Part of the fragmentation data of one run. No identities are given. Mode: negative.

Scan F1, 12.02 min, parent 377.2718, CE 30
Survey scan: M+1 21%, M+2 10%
BEGIN PEAKS
78.1146;3486,
84.7954;3342,
94.8895;3088,
199.2674;9999,
282.8907;3164,
299.1021;3303
END PEAKS

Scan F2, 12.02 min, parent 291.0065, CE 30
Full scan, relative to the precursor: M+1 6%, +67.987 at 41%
BEGIN PEAKS
126.9997;9999,
141.0154;4816
END PEAKS

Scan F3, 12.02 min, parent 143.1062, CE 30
BEGIN PEAKS
73.2839;706,
105.3951;739,
143.1059;9999
END PEAKS

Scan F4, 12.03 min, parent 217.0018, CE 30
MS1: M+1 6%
BEGIN PEAKS
132.9802;475,
174.9910;9999,
217.0018;7348
END PEAKS

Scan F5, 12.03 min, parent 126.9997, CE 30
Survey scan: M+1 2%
BEGIN PEAKS
117.3448;9999
END PEAKS

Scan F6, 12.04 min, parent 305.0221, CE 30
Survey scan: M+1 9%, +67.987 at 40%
BEGIN PEAKS
141.0154;9999,
141.0498;460
END PEAKS

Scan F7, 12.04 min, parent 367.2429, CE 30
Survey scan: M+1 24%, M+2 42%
BEGIN PEAKS
174.9910;2152,
188.9768;1930,
202.9866;8793,
203.0575;2575,
217.0025;9999
END PEAKS

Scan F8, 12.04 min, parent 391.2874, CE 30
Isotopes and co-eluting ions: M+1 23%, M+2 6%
BEGIN PEAKS
182.2358;1915,
200.8684;4145,
221.1200;2571,
331.2664;9999
END PEAKS

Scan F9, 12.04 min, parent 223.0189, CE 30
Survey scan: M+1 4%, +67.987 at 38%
BEGIN PEAKS
99.0047;512,
141.0154;9999,
141.0504;405
END PEAKS

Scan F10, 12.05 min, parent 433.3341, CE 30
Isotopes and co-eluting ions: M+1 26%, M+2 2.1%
BEGIN PEAKS
104.9526;9999,
118.9677;6122,
201.7748;7382,
331.2680;7724
END PEAKS

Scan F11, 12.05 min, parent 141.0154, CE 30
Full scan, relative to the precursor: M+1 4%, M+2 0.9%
BEGIN PEAKS
76.9235;8852,
84.0655;8822,
100.1036;8471,
107.1270;7216,
115.0300;9291,
115.9542;9999,
122.1584;8110,
127.9295;9901
END PEAKS

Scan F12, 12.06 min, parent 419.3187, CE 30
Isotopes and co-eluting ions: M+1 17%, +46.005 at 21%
BEGIN PEAKS
79.0810;5532,
104.9523;6943,
116.0400;4470,
141.0153;5048,
203.0749;5356,
238.8952;5458,
248.7719;6606,
255.2323;9999
END PEAKS

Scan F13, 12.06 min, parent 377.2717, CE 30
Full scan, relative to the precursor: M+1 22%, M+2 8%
BEGIN PEAKS
174.8061;6860,
201.0457;7319,
201.0654;9999,
285.8982;6928
END PEAKS

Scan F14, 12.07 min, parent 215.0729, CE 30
BEGIN PEAKS
147.0999;498,
149.1153;1021,
154.9458;3889,
172.9571;507,
196.9938;438,
215.0726;9999
END PEAKS

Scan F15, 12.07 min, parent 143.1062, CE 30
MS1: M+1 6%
BEGIN PEAKS
102.4236;580,
105.7484;741,
143.1063;9999
END PEAKS

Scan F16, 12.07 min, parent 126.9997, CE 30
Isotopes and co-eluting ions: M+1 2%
BEGIN PEAKS
73.1653;9999,
97.0652;9079
END PEAKS

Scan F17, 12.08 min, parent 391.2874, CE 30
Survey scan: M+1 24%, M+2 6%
BEGIN PEAKS
92.0943;1747,
101.8914;1766,
156.9524;1876,
197.2115;3386,
197.2335;9999,
331.2677;8871
END PEAKS

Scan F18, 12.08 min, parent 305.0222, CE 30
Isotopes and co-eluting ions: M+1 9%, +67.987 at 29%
BEGIN PEAKS
141.0154;9999,
141.0514;408
END PEAKS

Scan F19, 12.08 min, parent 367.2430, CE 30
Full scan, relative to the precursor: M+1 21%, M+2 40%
BEGIN PEAKS
79.6186;1380,
86.4194;1678,
161.3450;1589,
174.9922;1885,
193.5802;1876,
202.9860;9999,
217.0018;6957
END PEAKS

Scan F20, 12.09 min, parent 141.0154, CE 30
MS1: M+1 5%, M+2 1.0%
BEGIN PEAKS
85.0764;7782,
95.9997;7231,
117.4254;7909,
135.5377;9999
END PEAKS

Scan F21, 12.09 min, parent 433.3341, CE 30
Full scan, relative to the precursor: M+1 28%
BEGIN PEAKS
72.0849;6982,
118.9683;9496,
179.8663;6259,
198.0202;7143,
200.8672;9999,
237.1318;6523,
312.0072;7236,
331.2648;8983,
395.0612;7143
END PEAKS

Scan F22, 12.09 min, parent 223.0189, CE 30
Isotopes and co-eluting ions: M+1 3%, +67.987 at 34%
BEGIN PEAKS
141.0154;9999
END PEAKS

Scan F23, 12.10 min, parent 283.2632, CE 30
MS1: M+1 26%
BEGIN PEAKS
118.9679;171,
283.2632;9999
END PEAKS

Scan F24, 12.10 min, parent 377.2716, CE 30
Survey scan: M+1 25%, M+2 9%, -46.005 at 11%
BEGIN PEAKS
79.9083;6498,
102.9555;6493,
107.1144;7944,
201.0538;9999,
227.9624;7753,
232.8076;8305
END PEAKS

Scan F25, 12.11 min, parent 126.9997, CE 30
BEGIN PEAKS
72.3790;9999
END PEAKS

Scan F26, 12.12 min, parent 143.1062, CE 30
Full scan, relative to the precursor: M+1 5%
BEGIN PEAKS
101.1086;592,
124.8921;594,
143.1063;9999
END PEAKS

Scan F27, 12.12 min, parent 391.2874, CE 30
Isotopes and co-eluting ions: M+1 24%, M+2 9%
BEGIN PEAKS
89.3892;1670,
180.5463;1819,
184.1315;1526,
199.0180;3645,
205.3090;1788,
242.3116;1706,
331.2673;9999
END PEAKS

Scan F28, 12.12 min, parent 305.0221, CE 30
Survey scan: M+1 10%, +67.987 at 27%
BEGIN PEAKS
141.0154;9999,
197.2258;404
END PEAKS

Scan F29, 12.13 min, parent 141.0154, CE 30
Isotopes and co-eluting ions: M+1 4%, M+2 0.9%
BEGIN PEAKS
73.9890;9999,
108.6326;7958
END PEAKS

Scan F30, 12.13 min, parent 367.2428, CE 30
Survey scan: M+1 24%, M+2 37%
BEGIN PEAKS
175.2260;1605,
201.2185;3208,
201.7761;1916,
202.9855;9999,
217.0016;8798,
344.2294;1794
END PEAKS

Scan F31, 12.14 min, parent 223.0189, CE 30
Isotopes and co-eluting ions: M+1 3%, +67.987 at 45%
BEGIN PEAKS
141.0154;9999
END PEAKS

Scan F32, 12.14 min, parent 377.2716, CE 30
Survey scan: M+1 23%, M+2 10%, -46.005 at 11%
BEGIN PEAKS
75.3079;4572,
103.4329;4504,
176.9291;5239,
187.3624;5258,
200.2739;9999,
326.3853;4648,
335.9294;4372
END PEAKS

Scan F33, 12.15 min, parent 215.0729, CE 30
BEGIN PEAKS
147.0995;597,
149.1154;1025,
154.9459;3620,
172.9565;503,
196.9921;382,
215.0727;9999
END PEAKS

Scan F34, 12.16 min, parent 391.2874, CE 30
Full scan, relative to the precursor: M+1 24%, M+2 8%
BEGIN PEAKS
87.2133;1484,
90.4438;1550,
98.1658;1521,
240.4012;1609,
287.9281;1612,
295.4316;1527,
331.2669;9999
END PEAKS

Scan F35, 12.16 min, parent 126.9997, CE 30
BEGIN PEAKS
70.5550;7592,
84.3459;7993,
120.9076;9999,
120.9178;7948
END PEAKS

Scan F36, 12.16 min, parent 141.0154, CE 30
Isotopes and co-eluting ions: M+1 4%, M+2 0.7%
BEGIN PEAKS
73.1306;7978,
80.0289;9940,
92.0995;9999
END PEAKS

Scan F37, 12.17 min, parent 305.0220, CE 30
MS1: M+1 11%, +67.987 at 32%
BEGIN PEAKS
141.0154;9999
END PEAKS

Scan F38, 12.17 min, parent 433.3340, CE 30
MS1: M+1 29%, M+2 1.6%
BEGIN PEAKS
118.9677;4787,
198.1446;9999,
212.2063;2436,
331.2676;4487
END PEAKS

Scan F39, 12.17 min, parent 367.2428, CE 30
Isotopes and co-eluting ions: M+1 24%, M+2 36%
BEGIN PEAKS
174.9902;4558,
181.8111;4948,
201.2197;5165,
202.9858;9999,
217.0026;5278
END PEAKS

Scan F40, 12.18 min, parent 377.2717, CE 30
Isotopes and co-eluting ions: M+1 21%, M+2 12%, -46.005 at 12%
BEGIN PEAKS
70.0028;3891,
109.4333;3974,
120.4793;4665,
182.5434;4851,
199.4116;9999,
203.8788;4528,
215.7163;5195,
251.6489;5239,
264.1966;4956,
294.4957;4653
END PEAKS

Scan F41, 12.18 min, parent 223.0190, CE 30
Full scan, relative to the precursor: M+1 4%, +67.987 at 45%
BEGIN PEAKS
141.0154;9999
END PEAKS

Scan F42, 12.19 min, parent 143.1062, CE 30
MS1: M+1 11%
BEGIN PEAKS
78.8956;452,
102.0275;522,
113.0930;520,
113.1020;529,
119.0096;527,
143.1062;9999
END PEAKS

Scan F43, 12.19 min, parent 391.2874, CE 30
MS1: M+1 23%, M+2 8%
BEGIN PEAKS
112.8893;2124,
116.9737;2068,
201.0623;3208,
331.2656;9999
END PEAKS

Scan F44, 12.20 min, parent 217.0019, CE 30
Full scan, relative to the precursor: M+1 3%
BEGIN PEAKS
116.9385;469,
156.9423;521,
174.9911;9999,
217.0019;8163
END PEAKS

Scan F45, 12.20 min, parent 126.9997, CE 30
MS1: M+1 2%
BEGIN PEAKS
74.9215;8541,
79.0144;8614,
80.9889;8063,
88.9923;8019,
94.9373;8009,
95.1071;8399,
103.9228;9999,
108.9503;8107,
109.0556;9058,
110.9937;8077,
114.0042;9058,
118.8941;9106,
121.8965;8463
END PEAKS

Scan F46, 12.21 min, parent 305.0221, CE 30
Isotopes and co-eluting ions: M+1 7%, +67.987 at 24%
BEGIN PEAKS
141.0154;9999
END PEAKS

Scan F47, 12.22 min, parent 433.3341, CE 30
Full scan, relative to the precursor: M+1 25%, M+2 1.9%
BEGIN PEAKS
118.9680;2113,
198.1385;9999,
331.2663;8446,
373.3140;3344
END PEAKS

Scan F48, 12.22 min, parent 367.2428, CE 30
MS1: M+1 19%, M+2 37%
BEGIN PEAKS
107.0058;2685,
198.0128;5209,
198.0339;9272,
202.9858;6528,
217.0014;9999
END PEAKS

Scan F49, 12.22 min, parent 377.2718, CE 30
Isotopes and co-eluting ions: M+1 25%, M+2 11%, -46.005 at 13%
BEGIN PEAKS
70.6805;5400,
110.4443;6088,
137.3705;5576,
192.1886;6201,
201.2243;9999
END PEAKS

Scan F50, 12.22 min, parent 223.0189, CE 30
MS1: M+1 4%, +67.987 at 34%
BEGIN PEAKS
141.0154;9999
END PEAKS

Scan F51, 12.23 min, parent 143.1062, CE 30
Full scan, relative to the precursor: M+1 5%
BEGIN PEAKS
106.1181;481,
134.2003;474,
143.1064;9999
END PEAKS

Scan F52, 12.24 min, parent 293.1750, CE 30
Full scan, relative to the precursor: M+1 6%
BEGIN PEAKS
136.0882;699,
192.1142;1163,
193.1586;5219,
220.1456;3401,
221.1534;9765,
236.1045;9999,
249.1849;1836,
293.1765;4191
END PEAKS

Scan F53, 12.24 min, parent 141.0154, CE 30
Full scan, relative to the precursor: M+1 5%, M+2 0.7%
BEGIN PEAKS
87.0950;7782,
90.9635;7997,
96.0979;7904,
100.1245;9916,
100.1331;8027,
101.0636;8700,
110.9436;9535,
124.8879;8852,
133.9435;8935,
136.0119;9999,
137.8716;7880
END PEAKS

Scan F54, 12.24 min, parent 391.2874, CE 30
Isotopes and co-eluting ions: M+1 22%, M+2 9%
BEGIN PEAKS
81.3030;2298,
97.5591;2474,
201.0462;2881,
201.0646;3903,
211.5875;3159,
331.2671;9999
END PEAKS

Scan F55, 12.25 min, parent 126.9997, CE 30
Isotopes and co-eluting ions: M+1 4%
BEGIN PEAKS
76.0965;8526,
100.0004;9999
END PEAKS

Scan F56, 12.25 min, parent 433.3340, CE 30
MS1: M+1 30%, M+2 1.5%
BEGIN PEAKS
104.9526;6049,
118.9680;9281,
132.0531;5312,
200.0121;9169,
227.0112;5795,
331.2660;8310,
333.3719;5937,
349.3105;6996,
373.3128;9999
END PEAKS

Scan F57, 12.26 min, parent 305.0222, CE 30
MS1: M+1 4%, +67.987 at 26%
BEGIN PEAKS
141.0154;9999
END PEAKS

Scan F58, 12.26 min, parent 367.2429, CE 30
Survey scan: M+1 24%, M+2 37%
BEGIN PEAKS
198.0263;9999,
202.9873;6713,
217.0026;3447,
304.2151;2370
END PEAKS

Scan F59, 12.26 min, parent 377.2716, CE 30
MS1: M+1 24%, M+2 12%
BEGIN PEAKS
84.4458;6406,
123.8126;5981,
201.1173;9999,
253.7773;6821
END PEAKS

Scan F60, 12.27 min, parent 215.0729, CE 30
BEGIN PEAKS
93.0522;263,
143.9986;279,
147.0997;454,
149.1150;1136,
154.9457;2512,
172.9561;436,
196.9917;358,
215.0725;9999
END PEAKS

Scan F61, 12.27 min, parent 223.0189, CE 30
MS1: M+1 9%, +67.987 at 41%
BEGIN PEAKS
141.0154;9999
END PEAKS

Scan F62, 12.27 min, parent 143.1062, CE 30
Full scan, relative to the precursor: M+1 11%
BEGIN PEAKS
118.5867;514,
143.1063;9999
END PEAKS

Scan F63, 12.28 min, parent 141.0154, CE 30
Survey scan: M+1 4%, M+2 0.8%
BEGIN PEAKS
76.6778;9999,
93.5382;9076,
94.9418;9560,
105.1468;8656,
112.5654;9877,
122.6291;9857,
136.4212;9730
END PEAKS

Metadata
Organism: Homo sapiens
Mass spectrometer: Thermo Q Exactive Plus Orbitrap
Study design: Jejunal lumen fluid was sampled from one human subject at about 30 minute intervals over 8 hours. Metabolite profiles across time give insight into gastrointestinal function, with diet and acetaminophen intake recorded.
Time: time point 14
Material: jejunum lumen supernatant
Method: CSH, negative mode
This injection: factor: Time point 14
Data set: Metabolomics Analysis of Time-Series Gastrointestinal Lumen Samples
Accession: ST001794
